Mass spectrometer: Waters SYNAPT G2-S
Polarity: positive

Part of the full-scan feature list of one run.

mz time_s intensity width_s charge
202.890 146 9.4e1 8 -
102.006 148 4.0e2 7 -
98.964 148 2.4e2 15 -
285.240 148 2.3e2 11 -
272.880 148 1.6e2 10 -
104.002 150 4.6e2 38 -
137.958 150 4.5e2 7 -
173.072 150 3.9e2 7 -
154.973 150 2.4e2 6 -
145.029 150 2.1e2 11 -
93.967 150 2.0e2 11 -
279.863 150 1.5e2 22 -
172.129 152 3.2e2 8 -
241.881 152 3.1e2 9 -
141.929 152 2.5e2 43 -
116.969 154 2.8e2 14 -
135.074 154 2.0e2 8 -
118.018 154 1.4e2 11 -
91.048 154 1.2e2 19 -
150.908 154 1.2e2 11 -
190.932 155 2.2e2 11 -
131.075 155 1.7e2 9 -
183.110 156 4.7e2 5 -
284.292 156 4.7e2 5 1
367.269 156 2.8e2 9 -
140.995 156 2.3e2 8 -
192.143 156 2.1e2 12 -
181.101 156 1.8e2 14 -
105.027 157 2.5e2 15 -
98.978 157 2.3e2 25 -
122.054 157 1.9e2 41 -
116.021 158 1.5e2 13 -
133.923 158 1.3e2 6 -
90.896 158 1.2e2 6 -
171.144 159 4.8e2 46 -
142.959 159 2.7e2 11 -
209.926 159 2.5e2 3 -
114.964 159 2.2e2 12 -
176.980 159 1.9e2 18 -
144.986 159 1.6e2 10 -
168.993 159 1.2e2 10 -
214.914 159 4.9e2 6 -
199.144 159 2.4e2 49 -
187.122 159 1.5e2 11 -
250.120 159 1.4e2 22 -
192.945 159 1.3e2 20 -
173.072 160 3.6e2 10 -
177.122 160 2.7e2 35 -
92.959 160 2.3e2 29 -
178.905 160 1.7e2 19 -
184.882 160 1.6e2 10 -
112.961 160 1.3e2 7 -
192.155 162 5.4e2 17 -
301.077 162 3.9e2 12 -
230.953 162 1.5e2 12 -
181.928 162 1.1e2 18 -
134.936 163 4.9e2 15 -
140.961 163 4.1e2 31 -
181.104 163 3.2e2 10 -
223.903 165 2.9e2 18 -
99.961 165 2.2e2 22 -
229.140 165 1.9e2 9 -
194.935 165 1.5e2 10 -
111.961 167 4.1e2 14 -
126.964 168 3.6e2 41 -
136.924 168 3.1e2 6 -
114.961 168 3.0e2 7 -
285.240 168 2.9e2 7 -
166.953 168 2.9e2 10 -
413.270 168 2.6e2 7 -
118.080 168 2.4e2 9 -
214.138 168 2.3e2 19 -
133.920 168 2.0e2 7 -
228.227 168 1.4e2 12 -
176.977 169 2.2e2 8 -
103.949 169 1.4e2 13 -
209.923 170 2.3e2 19 -
234.931 170 1.4e2 8 -
127.949 170 1.3e2 12 -
192.940 170 1.2e2 8 -
250.116 170 1.2e2 10 -
235.167 171 1.1e2 14 -
179.058 172 5.4e2 5 -
138.966 172 3.9e2 9 -
241.882 172 2.0e2 15 -
151.917 172 1.8e2 15 -
150.907 172 1.2e2 14 -
114.976 174 2.1e2 32 -
101.958 174 9.9e1 8 -
125.980 175 3.7e2 13 -
214.912 175 3.6e2 11 -
163.032 175 2.4e2 14 -
92.993 175 1.9e2 23 -
219.053 175 1.8e2 10 -
130.002 175 1.7e2 22 -
209.978 175 1.7e2 13 -
182.023 175 1.6e2 15 -
207.980 175 1.3e2 20 -
200.144 178 3.2e2 11 -
246.859 178 2.1e2 28 -
279.864 178 1.5e2 8 -
86.012 178 1.0e2 11 -
192.935 179 2.2e2 21 -
391.268 179 1.2e2 14 -
429.247 180 2.9e2 18 -
168.992 180 2.1e2 12 -
136.070 181 1.3e2 11 -
139.957 182 2.9e2 15 -
140.997 182 2.1e2 31 -
194.950 182 1.5e2 8 -
96.965 182 1.1e2 15 -
197.124 183 2.7e2 18 -
219.931 183 2.2e2 15 -
184.880 183 1.6e2 14 -
301.077 184 4.4e2 8 -
141.976 184 3.2e2 5 -
116.969 184 3.1e2 7 -
156.884 184 1.4e2 10 -
182.957 185 4.0e2 4 -
193.925 186 4.1e2 7 -
199.176 186 3.1e2 9 -
172.972 186 3.0e2 7 -
209.922 186 2.4e2 12 -
214.137 186 2.2e2 17 -
180.942 186 2.0e2 4 -
168.949 186 1.6e2 10 -
191.913 186 1.2e2 13 -
78.977 186 2.6e2 18 -
140.956 186 2.1e2 7 -
155.968 186 1.6e2 7 -
127.948 186 1.4e2 5 -
134.937 187 4.0e2 11 -
142.955 187 3.0e2 12 -
199.144 187 2.2e2 13 -
161.004 187 2.1e2 19 -
367.265 187 1.2e2 6 -
170.089 187 1.2e2 8 -
136.925 187 4.1e2 5 -
413.274 187 3.8e2 23 -
181.929 187 2.0e2 20 -
166.951 187 1.2e2 4 -
181.104 187 1.1e2 7 -
140.989 189 2.2e2 7 -
137.957 190 4.1e2 12 -
98.965 190 2.5e2 27 -
120.005 190 1.9e2 12 -
135.074 190 1.0e2 10 -
127.951 190 9.1e1 7 -
268.909 191 2.2e2 31 -
192.944 191 1.5e2 17 -
177.942 191 1.5e2 9 -
217.101 192 1.1e2 10 -
285.239 193 2.0e2 6 -
223.902 193 1.6e2 9 -
152.978 193 1.4e2 11 -
258.882 193 8.2e1 8 -
127.972 195 4.9e2 10 -
182.958 195 4.2e2 5 -
101.956 195 2.6e2 6 -
154.976 195 2.3e2 32 -
279.864 195 1.8e2 11 -
110.002 195 1.4e2 7 -
156.957 195 1.3e2 15 -
193.925 195 4.7e2 5 -
177.123 195 2.1e2 12 -
179.057 195 2.0e2 9 -
176.978 195 2.0e2 27 -
162.930 195 2.0e2 10 -
116.022 195 1.8e2 11 -
209.975 195 1.8e2 22 -
285.295 195 1.7e2 4 -
229.139 196 1.7e2 17 -
183.110 197 5.2e2 9 -
301.073 197 3.0e2 9 -
138.958 197 2.4e2 14 -
94.958 197 1.6e2 40 -
86.946 197 1.5e2 7 -
93.006 197 1.5e2 15 -
267.898 197 8.5e1 7 -
183.107 198 3.8e2 17 -
184.988 198 3.8e2 37 -
182.955 198 3.6e2 17 -
192.937 198 2.5e2 15 -
181.104 198 2.2e2 9 -
179.985 198 1.6e2 7 -
115.000 198 1.3e2 22 -
296.840 198 6.9e1 10 -
168.949 200 2.2e2 8 -
99.962 200 2.2e2 9 -
133.921 200 1.1e2 7 -
139.956 202 3.1e2 9 -
209.924 202 3.0e2 21 -
136.915 202 1.6e2 30 -
177.953 202 1.2e2 14 -
88.974 203 1.1e2 9 -
133.059 203 8.1e1 7 -
114.959 205 3.2e2 40 -
140.063 205 2.7e2 9 -
166.953 205 2.4e2 9 -
124.951 205 1.8e2 17 -
